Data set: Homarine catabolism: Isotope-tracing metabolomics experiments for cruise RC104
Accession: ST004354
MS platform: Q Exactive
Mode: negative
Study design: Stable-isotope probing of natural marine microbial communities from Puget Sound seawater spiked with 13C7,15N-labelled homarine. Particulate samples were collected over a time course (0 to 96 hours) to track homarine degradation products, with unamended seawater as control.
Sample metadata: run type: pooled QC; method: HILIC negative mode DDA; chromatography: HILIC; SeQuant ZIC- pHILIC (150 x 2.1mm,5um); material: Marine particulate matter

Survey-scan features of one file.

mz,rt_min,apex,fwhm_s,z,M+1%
271.8860,16.09,1.4e4,16,-,-
147.0666,16.11,5.5e4,97,-,-
80.0105,16.11,2.4e4,52,-,-
291.8689,16.15,1.7e4,26,-,-
212.1229,16.15,1.6e4,62,-,-
121.0283,16.18,3.5e4,24,-,-
282.8974,16.18,1.4e4,41,-,-
61.0005,16.22,1.1e5,15,-,-
61.0169,16.22,2.8e4,7,-,-
92.9743,16.24,1.5e4,24,-,-
144.9148,16.24,1.2e4,12,-,-
61.0008,16.26,9.9e4,12,-,-
133.9840,16.26,3.7e4,63,-,-
308.8912,16.26,2.0e4,16,-,-
211.2807,16.29,3.3e4,16,-,-
274.8811,16.29,1.3e4,9,-,-
61.1148,16.31,6.6e4,33,-,-
212.0175,16.31,3.0e4,12,-,-
158.0463,16.31,1.7e4,32,-,-
138.0662,16.33,5.3e4,44,-,-
190.0728,16.33,2.9e4,15,-,-
228.0885,16.33,2.1e4,22,-,-
190.9423,16.33,1.6e4,9,-,-
61.0256,16.33,1.5e4,42,-,-
204.0883,16.33,1.4e4,9,-,-
176.0458,16.33,1.2e4,5,-,-
265.9101,16.33,1.2e4,36,-,-
152.0456,16.35,3.7e4,10,-,-
201.0775,16.35,2.5e4,7,-,-
225.0888,16.35,1.5e4,31,-,-
121.0508,16.37,1.1e5,46,-,-
107.0432,16.37,9.9e4,37,1,11
66.0085,16.37,6.8e4,6,-,-
116.0242,16.37,3.8e4,7,-,-
198.0781,16.37,3.7e4,7,-,-
160.0507,16.37,3.7e4,41,-,-
94.0034,16.37,3.5e4,8,-,-
139.0503,16.37,3.1e4,46,-,-
110.0429,16.37,3.0e4,13,-,-
76.0027,16.37,2.6e4,6,-,-
